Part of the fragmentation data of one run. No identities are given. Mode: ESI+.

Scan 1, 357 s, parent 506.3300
mz,intensity
101.853,4
141.830,4
193.914,4
263.032,7
319.087,8
375.171,14
376.176,56
377.178,78
379.259,5
432.239,30
433.240,100
489.303,52

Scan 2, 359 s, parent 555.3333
mz,intensity
211.269,29
341.353,37
342.231,29
446.847,29
483.139,38
487.450,72
488.889,23
495.235,23
499.308,24
523.429,30
525.613,37
537.536,71
538.496,43
546.976,100

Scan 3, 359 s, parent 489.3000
mz,intensity
376.133,8
377.134,10
431.176,5
432.209,45
433.185,100
471.286,29
472.286,34

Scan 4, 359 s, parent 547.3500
mz,intensity
219.150,7
319.392,12
364.282,9
384.350,9
408.266,10
475.268,7
479.217,13
487.200,80
488.234,24
491.337,7
529.345,41
530.391,53
538.270,100
539.054,20

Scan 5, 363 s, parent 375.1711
mz,intensity
263.047,54
319.109,100
320.113,10
375.172,64

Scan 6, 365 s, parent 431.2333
mz,intensity
263.046,18
319.109,78
375.172,100

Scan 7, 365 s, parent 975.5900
mz,intensity
263.010,6
319.151,11
320.185,7
375.160,49
376.163,47
377.131,14
431.201,38
432.208,36
433.194,16
487.296,75
488.292,100
489.292,48

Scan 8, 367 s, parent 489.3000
mz,intensity
319.106,6
320.112,13
321.115,15
375.175,7
376.176,58
377.178,100
433.240,12

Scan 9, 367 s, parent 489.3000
mz,intensity
376.152,6
377.149,12
431.517,6
432.239,36
433.201,100
472.314,7

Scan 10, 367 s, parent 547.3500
mz,intensity
177.106,4
219.061,4
220.181,5
431.201,7
479.292,24
487.224,100
488.376,33
490.192,6
491.180,4
515.340,11
516.015,8
529.414,23
530.359,26
538.652,10

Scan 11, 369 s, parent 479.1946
mz,intensity
339.157,15
367.034,5
369.156,9
423.107,100
447.156,26

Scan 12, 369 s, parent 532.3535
mz,intensity
375.172,100
431.234,89
487.297,30
532.354,5

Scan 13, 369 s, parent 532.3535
mz,intensity
431.203,25
487.273,100

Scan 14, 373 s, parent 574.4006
mz,intensity
459.129,4
466.524,20
467.285,12
481.067,100
481.934,37
557.512,7
565.253,19
565.952,9

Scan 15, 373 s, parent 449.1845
mz,intensity
147.005,9
242.992,100
392.095,5
393.066,11
417.108,27

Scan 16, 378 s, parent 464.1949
mz,intensity
356.974,5
371.090,100
371.791,23
446.518,6
447.222,30
455.211,21
455.871,8

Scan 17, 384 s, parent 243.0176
mz,intensity
98.974,4
117.040,4
146.985,100
164.997,42
210.971,17
212.994,16
225.080,4

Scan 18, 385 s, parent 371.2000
mz,intensity
83.070,4
159.029,36
165.058,7
211.038,4
215.071,67
315.152,4
355.088,100

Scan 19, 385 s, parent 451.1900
mz,intensity
117.010,100
118.013,27
119.014,13
147.021,41
148.024,17
149.024,8
149.036,9
165.031,13
166.034,9
243.018,34
244.022,25
245.022,34
363.102,13
419.165,21

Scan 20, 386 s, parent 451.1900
mz,intensity
146.969,13
148.004,5
149.007,5
165.039,4
243.012,100
243.994,71
244.985,89
418.198,11
419.153,50

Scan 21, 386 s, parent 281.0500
mz,intensity
97.068,7
149.069,8
151.001,6
205.159,9
206.131,16
207.104,24
221.231,4
235.226,8
239.240,9
245.279,29
263.233,100

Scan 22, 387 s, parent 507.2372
mz,intensity
399.709,8
407.481,8
414.859,19
447.138,6
449.256,19
469.134,5
477.062,7
489.447,11
498.828,100
499.773,6

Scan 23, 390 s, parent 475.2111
mz,intensity
213.131,5
251.045,7
262.266,5
285.176,5
289.083,10
307.108,26
319.201,6
330.216,6
344.234,5
363.171,100
392.295,5
415.181,9
434.122,40
466.190,6

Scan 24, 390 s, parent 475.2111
mz,intensity
363.250,15
415.345,11
419.222,100
434.291,6
443.365,7
457.143,9

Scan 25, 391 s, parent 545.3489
mz,intensity
184.073,100
185.077,20

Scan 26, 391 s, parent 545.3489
mz,intensity
184.052,99
185.054,20
381.151,5
485.109,17
486.325,11
487.207,9
489.202,5
509.389,5
513.256,12
526.354,22
527.372,100
528.367,24

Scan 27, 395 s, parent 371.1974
mz,intensity
83.035,7
101.126,6
159.008,53
164.983,8
210.993,7
215.039,100
315.112,6

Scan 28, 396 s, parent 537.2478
mz,intensity
102.068,11
124.080,15
133.086,100
134.089,12
137.946,5
166.958,7
177.112,29
199.125,6
206.079,7
254.249,6
368.227,6
437.344,5
479.094,27
483.057,6

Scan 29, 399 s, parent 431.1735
mz,intensity
159.051,4
215.223,11
241.266,13
243.175,5
271.225,32
279.095,14
319.048,17
335.179,72
353.208,8
375.135,100
395.299,8
413.277,7

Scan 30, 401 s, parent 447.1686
mz,intensity
209.107,3
210.051,2
215.090,2
223.079,4
258.966,7
272.213,2
279.086,4
280.071,3
335.040,8
336.099,9
391.054,18
392.048,12
430.438,2
447.163,100

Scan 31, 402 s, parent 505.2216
mz,intensity
404.864,23
406.001,6
445.320,5
449.091,7
487.212,32
488.368,100

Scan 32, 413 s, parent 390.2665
mz,intensity
180.065,14
326.279,100
358.214,31

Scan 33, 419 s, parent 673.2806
mz,intensity
198.992,6
331.086,17
387.149,20
505.095,22
561.156,100
617.220,69
673.282,14

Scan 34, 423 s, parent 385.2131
mz,intensity
129.086,2
254.993,3
281.067,7
293.148,1
299.122,2
311.217,8
325.238,1
329.076,6
337.271,1
349.234,2
353.262,6
366.329,2
367.310,10
385.217,100

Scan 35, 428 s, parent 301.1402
mz,intensity
123.092,10
167.167,30
173.204,9
231.152,11
240.205,18
241.190,12
243.069,14
245.139,14
255.192,26
259.025,15
265.228,9
273.169,36
283.186,100
301.145,100

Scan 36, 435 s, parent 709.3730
mz,intensity
184.073,40
209.103,11
245.094,17
281.094,39
285.034,11
291.126,15
310.121,52
337.154,12
366.183,100
409.188,19
554.205,14
593.334,14
610.268,41
666.332,33

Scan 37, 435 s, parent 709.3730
mz,intensity
409.235,11
651.223,19
652.463,4
653.244,16
666.319,100
673.249,7
677.591,5
691.442,17
692.407,9

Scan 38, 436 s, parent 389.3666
mz,intensity
132.121,3
133.127,65
162.143,38
179.169,32
298.304,3
325.315,5
343.326,3
371.358,3
372.341,10
389.368,100

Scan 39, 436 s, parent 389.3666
mz,intensity
132.128,5
133.106,81
162.165,15
179.209,17
298.309,12
325.359,20
342.417,6
343.359,100
371.388,57
372.342,48

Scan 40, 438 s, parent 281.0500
mz,intensity
111.134,6
123.147,5
166.816,5
169.121,6
189.163,5
205.085,18
206.186,15
207.203,48
221.249,12
225.237,9
235.288,7
245.252,10
263.174,100
267.153,4

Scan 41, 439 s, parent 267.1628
mz,intensity
169.121,23
171.215,11
176.204,23
177.182,15
183.112,36
185.234,12
197.096,52
207.257,18
209.041,39
211.126,59
225.243,23
231.199,16
249.214,100
250.187,11

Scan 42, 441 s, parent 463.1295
mz,intensity
163.117,27
193.062,19
257.035,61
280.178,18
281.132,29
311.142,48
337.191,19
367.204,52
375.111,19
403.081,97
407.176,39
421.088,57
431.176,100
463.133,20

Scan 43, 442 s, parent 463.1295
mz,intensity
253.138,18
257.076,37
346.953,30
355.823,19
367.167,23
375.046,25
387.395,34
403.125,86
405.277,22
407.209,54
421.127,18
431.253,73
445.321,100
446.154,45

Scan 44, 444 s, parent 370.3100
mz,intensity
86.088,5
90.047,8
132.027,100
310.342,6
324.298,12
352.257,19

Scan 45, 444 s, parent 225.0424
mz,intensity
166.957,12
209.029,100
211.008,12

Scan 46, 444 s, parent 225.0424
mz,intensity
207.183,17
208.103,9
208.998,100
211.051,11

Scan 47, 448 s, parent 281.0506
mz,intensity
97.091,15
109.129,13
141.101,33
147.161,15
168.197,13
183.161,13
193.053,23
206.223,45
207.144,41
240.183,25
245.092,64
253.172,19
263.311,100
266.895,13

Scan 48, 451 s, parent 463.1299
mz,intensity
179.071,13
235.076,13
347.709,18
371.038,21
375.127,13
401.307,29
402.419,28
403.230,25
407.196,15
427.309,16
431.239,37
444.825,100
445.493,68
446.420,30

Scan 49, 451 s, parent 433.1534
mz,intensity
215.106,13
223.045,11
244.949,14
271.171,6
279.071,35
320.991,35
335.146,46
377.040,100
401.298,5

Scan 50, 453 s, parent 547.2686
mz,intensity
319.316,4
486.528,5
489.418,6
490.512,7
491.166,100
511.312,7
528.737,5
529.411,27
530.339,34

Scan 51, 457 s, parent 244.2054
mz,intensity
147.051,20
161.191,15
163.035,37
167.181,14
181.026,20
184.119,13
185.153,25
188.198,16
198.178,22
202.183,19
214.173,16
216.185,19
226.254,100
227.281,34

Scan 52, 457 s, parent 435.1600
mz,intensity
216.090,10
217.142,7
222.926,11
224.040,9
244.954,15
279.076,16
280.081,33
281.052,20
321.011,19
321.980,35
322.983,28
377.044,23
378.066,100
379.046,95

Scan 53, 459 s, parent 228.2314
mz,intensity
57.002,15
67.042,19
68.915,4
71.088,7
88.097,100
100.037,10
109.042,13
114.126,4
125.095,6
130.079,12
153.197,7
186.214,19

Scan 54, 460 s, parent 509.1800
mz,intensity
162.080,8
163.094,7
191.113,22
192.110,24
209.105,45
210.128,45
271.211,15
279.086,11
321.106,11
335.170,42
397.021,11
453.106,100
490.661,35
491.598,48

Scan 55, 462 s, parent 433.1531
mz,intensity
215.089,11
223.018,10
245.023,11
271.146,7
279.078,29
321.015,26
335.138,62
377.062,100
389.235,7

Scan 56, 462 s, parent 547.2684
mz,intensity
457.409,15
459.325,8
462.229,9
470.298,14
487.282,10
489.154,16
490.566,8
491.218,50
503.525,11
511.356,11
515.431,11
529.302,92
530.359,100
538.474,10

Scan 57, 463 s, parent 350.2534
mz,intensity
115.094,15
133.104,6
143.089,16
171.120,100
218.157,8
350.254,10

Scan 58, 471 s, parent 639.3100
mz,intensity
337.024,5
338.027,6
393.086,8
394.089,13
395.092,11
526.184,20
527.186,38
582.246,26
583.249,100
639.312,9

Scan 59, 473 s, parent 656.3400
mz,intensity
479.116,6
600.406,12
639.404,100

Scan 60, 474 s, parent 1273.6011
mz,intensity
393.087,9
469.097,7
525.174,34
581.243,100
637.305,25

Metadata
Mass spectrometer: LTQ Velos ETD
Study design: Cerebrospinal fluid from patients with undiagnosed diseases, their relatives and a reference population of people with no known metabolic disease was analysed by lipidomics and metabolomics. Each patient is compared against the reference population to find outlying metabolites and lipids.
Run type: pooled QC
Method: LC-MS/MS lipidomics, positive mode
Project: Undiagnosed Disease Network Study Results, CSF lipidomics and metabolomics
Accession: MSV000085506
